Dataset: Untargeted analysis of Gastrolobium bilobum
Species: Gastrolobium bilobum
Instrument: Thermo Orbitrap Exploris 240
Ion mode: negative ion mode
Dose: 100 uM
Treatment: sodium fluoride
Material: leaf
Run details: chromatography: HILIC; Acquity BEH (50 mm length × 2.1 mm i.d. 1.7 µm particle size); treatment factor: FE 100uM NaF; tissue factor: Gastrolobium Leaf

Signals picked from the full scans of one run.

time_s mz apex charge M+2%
141 173.1044 3.8e6 1 -
141 195.0510 1.6e6 1 -
141 165.0404 1.2e6 1 -
141 91.0036 4.5e7 - -
141 61.9884 1.9e6 - -
142 92.0070 1.1e6 - -
142 192.9288 1.8e6 1 40
142 146.9234 1.0e6 - -
142 340.8598 7.7e5 1 72
143 91.0036 4.4e7 - -
143 132.8679 9.7e5 - -
144 92.0069 9.2e5 - -
145 112.9856 3.8e6 - -
145 91.0036 4.4e7 1 -
145 134.8652 1.1e6 - -
146 91.0036 4.6e7 - -
146 112.9856 3.8e6 - -
146 132.8679 1.4e6 - -
146 91.0036 4.6e7 - -
148 91.0036 4.5e7 1 1
148 91.0036 4.6e7 - -
149 180.8997 8.2e5 - -
149 304.9088 1.7e6 1 13
149 158.9785 2.2e6 1 16
149 272.9590 1.5e6 1 26
150 61.9884 1.8e6 - -
150 96.9599 3.8e6 - -
150 194.9274 6.5e7 - -
150 96.9601 1.7e7 - -
150 196.9232 5.7e6 - -
150 195.9268 9.8e5 - -
150 231.9317 3.4e6 1 3
150 196.9315 1.1e6 - -
150 98.9559 7.9e5 - -
150 91.0036 4.5e7 1 -
150 245.9842 2.0e6 1 -
150 132.8679 1.0e6 - -
150 174.9374 7.1e5 - -
151 61.9884 2.1e6 - -
151 134.8652 7.8e5 - -
151 91.0036 4.5e7 - -
151 132.8678 1.0e6 - -
152 91.0036 4.4e7 - -
152 146.9386 8.7e5 - -
152 92.0070 1.1e6 - -
152 61.9884 1.3e6 - -
153 112.9856 3.6e6 - -
153 132.8678 9.8e5 - -
153 61.9884 1.4e6 - -
154 92.0070 1.0e6 - -
155 132.8678 1.0e6 - -
155 180.8996 9.8e5 - -
155 91.0036 4.6e7 1 -
156 112.9856 3.5e6 - -
156 91.0036 4.2e7 1 -
158 91.0036 4.5e7 1 -
158 174.9561 3.6e6 - -
158 132.8679 8.6e5 - -
159 91.0036 4.4e7 - -
160 91.0035 4.2e7 1 -
160 132.8679 8.4e5 - -
160 61.9884 7.5e5 - -
161 91.0036 4.4e7 1 -
162 92.0070 1.0e6 - -
162 61.9884 8.4e5 - -
163 92.0069 1.1e6 - -
164 91.0036 4.1e7 1 -
165 112.9856 3.7e6 - -
165 61.9884 8.0e5 - -
166 91.0036 4.3e7 1 -
166 132.8679 7.8e5 - -
166 91.0036 4.2e7 - -
167 91.0036 4.2e7 - -
170 92.0069 9.2e5 - -
171 61.9884 8.0e5 - -
171 91.0036 4.1e7 - -
172 61.9884 7.4e5 - -
172 92.0069 1.0e6 - -
174 91.0036 4.4e7 1 1
174 61.9884 7.7e5 - -
175 112.9856 3.9e6 - -
176 91.0036 4.8e7 1 -
176 146.9386 8.5e5 - -
176 180.9735 3.3e6 - -
177 206.9727 3.3e6 - -
177 230.9559 1.3e6 - -
177 132.8679 8.4e5 - -
177 178.9778 1.5e6 - -
177 91.0036 4.9e7 1 1
177 190.9284 2.4e6 - -
177 256.9551 2.1e6 - -
177 92.0070 1.1e6 - -
177 132.8679 8.7e5 - -
178 183.9919 7.5e5 - -
179 91.0036 4.9e7 - -
179 132.9918 7.0e5 - -
179 112.9856 4.5e6 - -
180 91.0036 5.0e7 - -
180 182.9886 2.1e7 - -
180 228.9941 1.0e7 - -
180 112.9856 4.8e6 - -
180 132.8679 9.7e5 - -
181 91.0036 4.8e7 - -
182 91.0036 5.0e7 1 -
182 61.9884 1.3e6 - -
182 91.0036 4.9e7 - -
183 91.0036 4.8e7 1 -
185 91.0036 4.7e7 1 -
185 61.9884 1.4e6 - -
186 91.0036 4.7e7 - -
186 91.0036 4.9e7 - -
186 112.9856 4.6e6 - -
187 61.9884 1.3e6 - -
187 132.8678 8.8e5 - -
188 91.0036 4.7e7 1 -
190 91.0036 4.7e7 - -
190 61.9884 1.4e6 - -
190 132.8679 8.1e5 - -
191 91.0036 4.7e7 - -
191 61.9884 1.5e6 - -
192 92.0070 1.1e6 - -
192 132.8679 7.8e5 - -
192 91.0036 4.6e7 - -
193 132.8679 8.4e5 - -
194 132.8679 8.0e5 - -
195 91.0036 4.6e7 - -
195 92.0070 1.1e6 - -
197 91.0036 4.5e7 - -
197 91.0037 4.4e7 - -
198 91.0036 4.4e7 1 -
198 132.8679 7.4e5 - -
199 91.0036 4.6e7 - -
200 91.0036 4.5e7 - -
200 132.8678 7.0e5 - -
201 91.0036 4.4e7 1 -
202 92.0069 9.3e5 - -
203 92.0069 1.1e6 - -
204 146.9660 1.3e6 - -
204 61.9884 1.9e6 - -
206 91.0036 4.2e7 - -
206 112.9856 3.0e6 - -
207 92.0069 1.0e6 - -
208 92.0070 9.7e5 - -
209 92.0070 9.5e5 - -
211 112.9856 2.2e6 - -
211 92.0070 9.0e5 - -
212 61.9884 1.3e6 - -
212 61.9884 1.2e6 - -
213 116.9285 1.1e6 - -
213 92.0070 8.9e5 - -
214 92.0070 8.7e5 - -
214 116.9285 1.2e6 - -
214 61.9884 1.1e6 - -
215 112.9856 1.6e6 - -
216 116.9285 1.2e6 - -
216 91.0036 3.5e7 - -
216 61.9884 9.8e5 - -
217 145.9236 7.6e5 - -
217 91.0036 3.6e7 1 1
217 116.9285 1.1e6 - -
217 145.9236 7.8e5 - -
219 91.0036 3.4e7 - -
219 91.0036 3.4e7 - -
219 116.9286 9.9e5 - -
220 91.0036 3.4e7 - -
220 145.9236 8.6e5 - -
220 100.9336 6.7e6 - -
220 112.9856 1.5e6 - -
220 101.9337 8.3e5 - -
221 91.0036 3.4e7 - -
223 92.0072 7.2e5 - -
223 101.9337 8.1e5 - -
223 116.9285 9.0e5 - -
224 101.9337 7.3e5 - -
224 92.0070 8.4e5 - -
224 61.9884 9.6e5 - -
225 134.8947 9.3e5 - -
226 91.0036 3.4e7 - -
226 116.9285 8.7e5 - -
227 112.9856 1.3e6 - -
228 91.0036 3.3e7 1 -
